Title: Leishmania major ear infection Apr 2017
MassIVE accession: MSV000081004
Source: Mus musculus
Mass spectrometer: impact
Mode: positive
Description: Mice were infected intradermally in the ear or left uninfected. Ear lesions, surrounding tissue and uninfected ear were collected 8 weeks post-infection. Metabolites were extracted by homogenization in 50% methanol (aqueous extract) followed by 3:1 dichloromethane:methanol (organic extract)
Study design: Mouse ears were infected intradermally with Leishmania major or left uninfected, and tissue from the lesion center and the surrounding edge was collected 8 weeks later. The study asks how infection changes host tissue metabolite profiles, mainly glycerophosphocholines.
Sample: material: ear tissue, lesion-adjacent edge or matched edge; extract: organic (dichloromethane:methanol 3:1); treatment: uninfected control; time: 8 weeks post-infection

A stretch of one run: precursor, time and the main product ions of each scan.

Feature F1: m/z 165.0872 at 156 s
mz,intensity
84.967,100
86.012,11
93.961,8
95.016,44
98.014,24
102.976,9
104.020,11
105.076,12
108.052,10
116.971,16
117.031,10
121.090,13
124.063,11
133.023,16
133.068,19
142.073,25
142.989,11
151.074,17

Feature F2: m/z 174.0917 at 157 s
mz,intensity
86.012,24
95.016,100
99.010,7
104.018,12
109.032,6
109.069,6
122.024,25
130.051,6
133.061,6
133.980,6
134.984,9
135.059,8
142.073,9
150.976,7
151.077,12
151.968,8
160.039,8
170.969,9

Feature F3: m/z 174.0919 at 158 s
mz,intensity
77.008,8
81.010,9
86.012,31
95.016,100
104.013,9
105.007,8
112.975,11
114.045,7
115.059,10
116.030,7
122.024,16
133.014,8
141.997,8
142.086,7
146.020,8
150.986,8
163.964,7
168.993,8

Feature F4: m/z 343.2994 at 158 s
mz,intensity
82.072,13
83.092,10
85.037,47
85.106,25
91.062,17
93.006,10
95.092,11
105.048,10
105.077,16
107.988,9
122.024,16
138.991,23
155.028,31
168.988,11
171.013,24
184.079,11
186.019,10
240.234,100

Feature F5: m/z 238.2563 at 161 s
mz,intensity
74.983,13
81.078,23
110.072,10
125.088,11
133.013,13
139.057,13
142.952,10
151.080,10
154.999,10
156.897,14
158.020,11
159.066,10
161.105,12
162.059,12
174.904,31
195.031,11
201.925,10
238.256,100

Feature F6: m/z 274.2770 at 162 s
mz,intensity
79.065,28
81.077,59
83.071,17
84.966,18
92.063,29
95.094,66
116.989,17
129.036,27
139.004,17
172.991,17
192.001,17
221.022,25
225.242,22
227.271,21
237.244,23
255.252,29
256.266,100
274.278,47

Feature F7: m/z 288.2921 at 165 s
mz,intensity
79.061,30
81.077,68
82.072,39
83.092,19
93.077,25
95.093,45
105.052,18
226.259,17
238.257,35
239.259,17
240.273,70
250.254,34
252.270,21
268.266,90
269.268,56
270.282,100
271.286,25
288.295,24

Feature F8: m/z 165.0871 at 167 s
mz,intensity
84.967,100
85.020,5
95.015,12
101.040,10
102.977,15
103.060,7
114.042,5
121.047,4
123.053,4
125.015,4
133.984,6
138.027,6
148.017,5
148.033,5
150.979,6
158.016,5
159.026,6
160.966,4

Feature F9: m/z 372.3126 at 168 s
mz,intensity
79.063,7
82.072,8
84.966,7
85.035,100
89.055,7
89.069,6
91.061,14
95.067,12
96.094,8
123.123,8
144.109,10
184.079,12
211.212,8
216.981,13
259.067,7
268.269,10
292.207,7
372.309,10

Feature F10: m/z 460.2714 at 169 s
mz,intensity
83.060,4
85.037,4
91.060,7
98.990,3
104.068,3
105.078,4
107.092,44
108.094,3
111.050,3
119.066,5
119.091,100
120.095,6
123.085,2
129.060,4
133.073,2
135.087,20
281.137,2
415.210,7

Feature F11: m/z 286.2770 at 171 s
mz,intensity
79.060,40
81.078,76
82.073,54
83.093,26
86.105,25
95.092,38
104.115,51
105.050,28
107.091,25
125.006,30
136.937,27
154.948,25
184.078,48
190.966,58
238.259,52
268.265,100
269.271,30
270.277,31

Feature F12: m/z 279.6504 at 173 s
mz,intensity
79.062,18
86.104,100
98.991,27
104.114,78
112.999,18
118.925,25
125.006,66
136.936,58
147.001,18
154.947,65
162.952,18
172.956,77
184.078,79
190.966,71
198.972,25
216.981,24
228.982,15
240.103,19

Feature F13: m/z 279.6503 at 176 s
mz,intensity
81.075,21
86.103,73
98.992,29
104.113,100
112.997,25
118.926,44
125.006,70
131.008,31
136.937,74
149.017,19
154.947,77
172.957,70
180.958,21
184.078,99
190.967,83
198.973,30
216.980,32
240.102,18

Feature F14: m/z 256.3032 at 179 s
mz,intensity
81.080,10
95.113,11
105.077,15
118.015,9
118.928,19
135.088,9
136.933,42
148.991,11
153.051,10
154.944,10
172.957,74
174.935,12
185.930,11
190.939,12
190.968,26
211.939,16
252.955,19
256.303,100

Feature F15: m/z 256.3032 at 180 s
mz,intensity
84.966,9
105.074,9
118.922,17
121.109,10
128.995,14
136.936,30
138.104,12
154.947,68
172.956,62
190.967,59
192.962,14
198.968,18
213.925,16
217.077,11
228.977,10
231.089,10
252.967,11
256.302,100

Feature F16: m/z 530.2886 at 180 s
mz,intensity
79.062,98
81.077,42
86.103,95
91.061,89
93.078,82
95.092,30
104.113,100
105.053,23
105.077,57
125.005,38
131.092,23
136.935,32
157.055,34
184.078,75
198.972,23
216.982,43
389.269,43
528.317,22

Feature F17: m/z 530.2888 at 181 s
mz,intensity
79.062,62
81.078,62
86.104,78
91.062,76
93.077,45
104.114,100
105.076,23
119.092,26
125.004,38
136.936,23
172.959,20
180.960,22
184.077,69
190.964,21
216.982,39
228.982,18
389.270,26
389.304,28

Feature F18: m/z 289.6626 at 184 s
mz,intensity
86.105,59
95.094,30
104.113,82
107.092,25
125.005,75
131.007,36
136.936,75
140.989,25
149.017,33
154.948,78
172.959,39
184.076,100
190.967,70
198.970,38
199.944,37
216.978,33
240.103,31
256.025,23

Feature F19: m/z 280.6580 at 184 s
mz,intensity
86.103,37
98.991,13
104.113,47
112.997,17
118.927,40
125.006,25
131.008,14
136.938,76
154.947,91
172.956,100
180.962,26
184.079,47
190.967,94
192.964,10
198.972,15
210.970,11
216.980,22
228.984,12

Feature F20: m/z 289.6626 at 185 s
mz,intensity
86.103,49
98.993,20
102.099,28
104.115,100
118.926,22
125.005,42
136.936,35
144.995,15
154.949,46
172.959,65
181.030,18
184.075,75
190.966,60
216.982,19
228.980,30
240.099,23
249.193,24
258.003,19

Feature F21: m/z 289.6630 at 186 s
mz,intensity
86.104,93
87.108,36
104.113,91
125.006,27
133.975,23
136.936,100
148.966,19
154.949,91
162.950,23
172.954,73
173.931,19
182.940,24
184.077,56
185.078,22
190.966,98
213.955,28
216.980,29
228.981,25

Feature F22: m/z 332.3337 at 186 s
mz,intensity
86.105,3
91.061,100
92.063,3
104.115,2
136.936,4
172.958,5
184.075,4
210.901,2
240.272,28
256.028,2
330.339,4
332.333,18

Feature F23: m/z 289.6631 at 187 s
mz,intensity
81.077,15
86.104,68
102.101,13
104.114,100
118.027,13
125.006,34
133.995,21
136.936,53
154.945,60
166.990,18
172.963,29
176.915,13
180.969,28
184.079,49
190.968,57
198.977,18
232.034,14
234.998,19

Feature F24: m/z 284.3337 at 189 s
mz,intensity
76.045,6
93.964,8
96.088,7
102.932,6
119.096,6
125.009,7
136.936,19
154.944,21
166.020,6
172.958,32
176.947,7
190.966,31
194.960,7
198.974,6
231.001,9
245.080,8
268.268,10
284.335,100

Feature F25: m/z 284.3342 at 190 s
mz,intensity
128.068,6
130.000,4
136.934,12
154.949,17
156.896,4
156.979,5
157.008,4
162.950,4
172.958,16
184.074,4
184.108,4
188.080,4
190.969,10
193.881,4
198.972,4
233.907,5
268.268,5
284.333,100

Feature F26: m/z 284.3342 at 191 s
mz,intensity
102.931,13
123.017,10
136.934,15
148.040,10
154.926,19
154.945,36
156.979,19
158.938,24
172.958,32
176.948,22
190.969,46
194.962,20
198.973,12
199.962,12
216.985,17
218.980,15
230.107,11
284.335,100

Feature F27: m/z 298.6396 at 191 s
mz,intensity
86.105,6
98.995,6
104.116,9
118.928,34
125.007,10
136.936,33
154.947,100
169.055,7
172.959,69
175.008,6
180.962,13
190.968,74
192.965,7
197.969,7
198.970,9
210.971,13
226.022,6
228.981,11

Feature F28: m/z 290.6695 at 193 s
mz,intensity
79.062,51
86.102,49
98.988,40
104.114,100
131.006,28
136.935,81
149.024,41
154.947,28
154.987,25
170.937,26
172.962,51
173.931,33
184.077,28
190.967,98
200.071,24
201.941,27
216.984,53
273.974,30

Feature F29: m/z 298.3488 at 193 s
mz,intensity
84.967,11
85.107,9
86.104,15
102.934,10
104.113,23
112.995,7
118.927,24
125.007,21
131.010,17
136.938,79
154.946,81
172.957,100
180.961,10
184.074,12
190.967,66
203.986,8
228.982,17
298.350,87

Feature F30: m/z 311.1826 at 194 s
mz,intensity
86.105,77
104.112,100
118.984,20
149.023,24
172.957,23
173.925,23
174.995,34
184.078,43
188.949,31
190.968,41
192.941,20
199.935,27
214.941,21
215.961,25
231.962,23
232.925,20
256.028,20
271.983,54

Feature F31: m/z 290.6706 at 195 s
mz,intensity
86.103,97
98.994,38
104.115,46
120.094,33
136.935,57
154.949,56
172.950,35
180.963,34
184.073,72
185.080,29
186.932,36
190.967,100
198.093,36
201.937,57
210.966,28
211.962,30
216.981,47
228.947,36

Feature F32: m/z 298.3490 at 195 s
mz,intensity
86.105,13
98.986,9
104.113,9
118.929,23
125.006,18
136.937,21
148.124,7
154.947,55
162.952,7
172.933,8
172.955,45
180.966,14
184.077,15
190.966,66
210.970,7
246.995,7
279.246,7
298.349,100

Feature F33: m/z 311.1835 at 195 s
mz,intensity
86.104,51
91.063,26
92.059,29
95.092,44
102.098,45
104.112,88
136.938,44
154.945,46
157.028,24
172.952,49
173.926,28
174.940,26
180.964,23
184.077,91
190.966,100
199.941,44
210.965,45
215.963,26

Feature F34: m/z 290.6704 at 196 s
mz,intensity
81.030,23
86.027,21
102.934,34
104.114,77
118.928,23
125.007,47
136.937,91
139.036,23
172.955,52
176.953,30
180.958,23
184.077,100
190.965,46
192.967,43
210.917,22
210.971,29
216.982,27
240.103,34

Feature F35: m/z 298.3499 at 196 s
mz,intensity
81.076,14
83.099,14
86.099,13
87.108,15
104.114,42
109.107,11
118.926,31
125.001,21
132.949,11
136.936,88
154.946,66
172.958,58
184.081,30
190.967,100
192.965,12
216.981,16
282.284,21
298.348,58

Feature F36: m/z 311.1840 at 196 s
mz,intensity
86.104,58
91.061,21
104.113,100
133.022,23
136.936,37
149.015,30
154.945,26
158.049,22
172.923,20
172.957,87
181.039,22
184.078,51
188.921,28
190.964,33
215.889,20
226.000,23
240.095,20
291.003,23

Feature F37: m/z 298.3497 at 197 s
mz,intensity
79.061,20
81.077,22
86.101,11
93.077,12
104.112,16
125.008,19
136.937,45
149.014,11
154.947,56
172.957,70
177.965,9
184.073,12
190.964,57
208.977,14
210.971,12
228.987,12
252.268,13
298.351,100

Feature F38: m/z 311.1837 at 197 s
mz,intensity
86.103,58
91.059,31
102.096,66
102.973,43
104.114,100
118.926,46
125.006,69
136.940,47
154.944,60
165.096,26
172.958,62
173.927,33
184.080,50
188.920,25
190.968,48
199.943,29
234.960,26
268.274,28

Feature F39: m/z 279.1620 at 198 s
mz,intensity
86.102,7
104.114,7
111.050,6
118.928,6
121.035,17
121.048,16
131.008,7
149.027,100
150.032,14
154.948,21
167.033,11
172.958,18
184.077,10
190.966,27
198.971,8
210.927,7
210.971,5
216.985,6

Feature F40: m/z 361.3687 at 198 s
mz,intensity
86.105,2
91.061,100
92.065,6
104.114,2
172.959,3
190.969,3
268.305,23
269.308,3
361.369,6

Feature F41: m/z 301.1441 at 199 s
mz,intensity
83.094,20
86.105,14
91.062,15
104.113,61
112.998,34
118.925,26
125.010,13
135.932,16
136.937,89
154.946,66
172.955,37
184.073,18
190.967,100
216.982,28
228.985,24
230.998,14
240.105,22
282.287,16

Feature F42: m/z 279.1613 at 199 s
mz,intensity
86.104,29
95.090,7
104.111,13
118.927,12
121.036,15
125.006,7
131.006,5
136.937,25
149.028,100
150.031,6
154.948,17
172.951,22
174.904,8
180.964,9
189.018,5
190.964,16
192.912,5
198.972,11

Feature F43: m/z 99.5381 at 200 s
mz,intensity
74.944,12
85.951,14
88.009,8
97.016,100

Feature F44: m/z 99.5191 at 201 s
mz,intensity
74.945,41
76.942,9
80.003,8
88.010,42
88.031,20
89.010,31
92.953,5
93.009,11
97.017,100
98.014,39

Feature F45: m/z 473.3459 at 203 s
mz,intensity
86.100,7
89.077,7
135.000,5
158.912,5
172.959,11
192.922,6
200.925,5
221.021,5
263.116,8
269.079,6
288.963,5
305.161,6
343.865,5
351.813,5
389.974,6
429.954,6
435.250,5
473.345,100

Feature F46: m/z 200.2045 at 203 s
mz,intensity
79.007,15
83.098,11
84.085,24
97.005,14
97.104,15
116.975,11
123.973,15
125.039,13
132.967,11
139.124,11
143.045,14
147.038,11
155.980,25
173.055,23
174.991,14
175.953,11
192.976,16
200.204,100

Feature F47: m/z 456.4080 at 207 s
mz,intensity
81.077,5
84.090,7
85.036,100
91.061,4
95.091,7
104.114,7
118.959,5
119.089,5
123.131,4
125.003,10
154.943,8
172.954,14
184.086,4
190.967,10
210.974,7
228.983,6
243.065,4
456.403,18

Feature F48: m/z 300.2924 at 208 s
mz,intensity
79.063,44
81.077,20
83.093,30
95.091,19
104.113,17
123.008,16
125.006,17
136.937,30
147.000,16
154.945,41
172.957,44
184.079,33
190.967,39
210.926,17
210.976,20
282.285,20
283.283,16
300.289,100

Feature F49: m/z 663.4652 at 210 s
mz,intensity
79.063,4
81.035,4
81.079,4
83.093,5
86.104,20
93.060,3
101.068,5
123.121,3
125.008,13
156.192,3
182.852,3
184.079,60
190.976,3
216.065,4
376.024,4
479.342,5
493.279,3
663.467,100

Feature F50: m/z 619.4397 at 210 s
mz,intensity
86.104,12
95.094,3
98.988,3
107.091,4
109.108,3
125.005,5
184.077,33
213.015,3
229.068,3
274.124,3
276.102,3
323.276,5
389.304,3
403.342,3
439.331,3
495.562,3
599.049,3
619.441,100

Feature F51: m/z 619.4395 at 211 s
mz,intensity
79.064,3
81.079,4
86.104,9
90.072,2
91.077,2
95.094,3
101.079,3
104.114,3
125.003,5
138.094,2
157.010,2
184.077,23
216.994,2
230.914,2
313.967,3
437.233,2
520.658,2
619.438,100

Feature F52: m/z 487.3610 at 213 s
mz,intensity
81.075,4
95.093,9
98.987,5
120.087,5
125.004,6
128.869,3
130.054,3
131.006,4
165.109,3
184.077,4
193.122,3
218.917,4
313.276,6
337.204,4
395.294,3
424.811,3
445.305,5
487.361,100

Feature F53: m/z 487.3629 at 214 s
mz,intensity
86.103,7
95.093,9
96.092,5
125.006,6
136.937,6
140.932,5
172.952,6
184.078,7
190.966,11
215.040,6
220.941,5
239.932,5
368.828,5
388.869,5
396.847,6
443.315,5
447.284,8
487.360,100

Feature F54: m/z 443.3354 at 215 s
mz,intensity
81.078,5
83.092,5
84.965,4
86.102,8
95.070,4
119.091,5
136.936,8
143.055,4
154.942,4
160.969,4
169.023,4
170.923,4
172.952,10
181.991,4
190.964,11
249.071,6
338.205,4
443.334,100

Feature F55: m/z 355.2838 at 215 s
mz,intensity
81.077,14
86.104,19
95.092,9
98.058,9
98.932,9
124.092,9
133.079,10
136.941,11
150.015,9
154.948,25
165.036,9
172.077,9
176.014,9
184.075,17
186.229,11
217.085,13
247.088,21
355.285,100

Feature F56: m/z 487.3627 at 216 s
mz,intensity
86.104,9
98.991,10
107.089,5
109.108,9
110.074,6
131.014,6
162.069,6
190.964,13
204.037,6
254.143,6
267.028,6
286.285,6
313.270,6
387.156,7
401.092,7
416.804,6
420.110,6
487.362,100

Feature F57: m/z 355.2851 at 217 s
mz,intensity
79.063,44
81.077,58
83.093,63
95.090,77
135.086,47
140.970,52
154.950,47
163.034,61
171.033,44
172.958,100
174.111,47
175.039,73
226.075,47
228.981,45
234.941,47
247.087,89
281.249,56
317.185,48

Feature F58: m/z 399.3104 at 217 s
mz,intensity
102.934,6
110.077,8
118.093,5
125.003,9
133.108,10
172.962,9
173.068,6
184.073,9
187.032,6
190.970,6
194.022,7
227.191,6
311.203,6
331.167,6
337.855,6
339.334,6
367.005,6
399.308,100

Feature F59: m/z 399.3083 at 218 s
mz,intensity
83.094,21
86.104,12
87.071,7
104.115,16
125.008,23
128.995,11
129.022,14
130.071,10
138.057,8
150.983,10
154.947,16
184.080,12
190.966,16
204.032,12
313.099,8
313.681,8
318.119,8
399.312,100

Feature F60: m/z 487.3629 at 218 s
mz,intensity
88.047,20
95.060,14
134.061,12
136.937,29
173.031,12
174.985,12
190.963,19
198.973,12
228.943,13
228.981,18
229.049,13
241.960,12
313.276,24
371.281,12
402.704,16
419.180,13
476.827,11
487.361,100

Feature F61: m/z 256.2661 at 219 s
mz,intensity
88.079,13
92.954,10
93.075,13
116.975,23
133.066,13
140.980,12
156.028,9
156.895,10
160.988,12
175.980,21
205.950,11
208.019,11
218.088,10
228.896,12
234.941,10
235.944,9
252.961,25
256.267,100

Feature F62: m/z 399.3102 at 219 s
mz,intensity
85.108,11
86.104,11
93.076,9
154.949,16
172.954,15
172.975,11
180.945,8
184.039,9
184.079,21
214.969,9
223.101,8
279.929,8
283.220,10
294.875,8
313.194,9
339.184,9
352.328,10
399.309,100

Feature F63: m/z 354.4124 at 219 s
mz,intensity
83.092,13
86.112,7
95.093,15
118.969,7
136.939,12
145.025,7
154.952,27
156.999,7
158.999,8
167.030,8
172.954,21
176.064,8
192.924,9
208.974,11
210.967,8
270.018,9
303.193,13
354.408,100

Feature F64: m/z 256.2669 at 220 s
mz,intensity
74.943,4
85.108,8
88.086,12
95.017,4
95.093,4
99.086,3
102.086,5
107.979,4
122.109,3
154.000,5
194.915,4
201.932,3
203.949,5
210.914,7
212.931,3
240.943,4
252.952,19
256.268,100

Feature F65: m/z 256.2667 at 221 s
mz,intensity
75.103,5
79.063,7
83.093,6
84.966,9
88.083,5
92.957,8
102.097,15
117.965,5
136.930,7
167.945,5
187.178,5
234.949,5
239.158,6
248.952,7
251.926,5
252.952,12
253.945,5
256.267,100

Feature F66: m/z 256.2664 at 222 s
mz,intensity
83.091,7
87.016,6
91.082,7
92.955,11
95.091,6
97.067,6
110.982,8
139.117,7
151.998,6
157.896,6
157.978,10
163.031,6
172.176,12
176.949,10
194.952,9
201.026,6
252.947,14
256.267,100

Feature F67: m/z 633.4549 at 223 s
mz,intensity
79.061,8
86.104,8
95.067,5
131.067,6
134.072,5
139.088,5
151.063,7
154.934,5
184.079,26
191.013,6
204.073,5
246.927,7
262.958,7
268.985,5
317.989,5
443.267,6
515.766,5
633.457,100

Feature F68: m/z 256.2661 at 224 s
mz,intensity
77.044,11
83.093,17
88.082,10
93.074,10
97.069,17
102.096,23
115.063,10
119.970,10
121.109,10
139.118,19
152.020,9
176.943,9
198.920,11
219.213,11
228.984,10
234.945,22
252.957,27
256.269,100

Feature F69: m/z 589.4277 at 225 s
mz,intensity
81.079,9
86.105,5
95.075,4
104.110,5
119.093,4
184.079,6
184.899,4
191.990,4
198.965,4
252.933,4
311.208,3
313.203,5
329.878,4
411.363,4
421.012,3
429.009,4
510.369,4
589.432,100

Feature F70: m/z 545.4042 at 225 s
mz,intensity
81.077,10
83.091,7
93.079,9
98.991,9
104.116,20
110.982,6
125.005,15
136.098,6
190.967,7
311.196,10
329.215,11
337.283,6
341.160,6
360.293,8
420.820,6
461.257,6
542.351,6
545.403,100

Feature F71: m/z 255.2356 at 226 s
mz,intensity
77.047,54
85.111,52
91.064,66
92.950,74
98.103,64
102.098,74
104.113,58
111.081,54
115.970,70
124.083,100
130.084,62
142.135,56
157.015,54
163.991,54
169.929,72
200.062,54
219.213,58
222.943,56

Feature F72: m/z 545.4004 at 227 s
mz,intensity
95.018,10
104.115,20
105.076,12
117.074,10
125.005,17
136.936,18
155.984,11
190.965,11
231.032,10
292.302,11
302.048,10
307.909,14
311.191,10
334.891,10
349.186,9
451.500,9
504.370,9
545.403,100

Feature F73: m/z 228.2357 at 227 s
mz,intensity
84.089,7
84.970,10
90.952,8
92.956,8
95.090,12
96.026,9
104.963,7
110.967,8
112.958,7
118.951,7
118.971,12
119.982,21
131.014,10
149.953,7
163.971,8
178.112,9
190.103,8
228.235,100

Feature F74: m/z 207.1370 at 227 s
mz,intensity
79.056,8
81.075,7
84.967,100
102.977,6
113.046,15
120.986,5
122.973,4
123.108,6
130.998,7
133.001,8
148.089,7
149.014,9
153.131,8
182.064,5
184.054,12
184.088,4
199.994,5
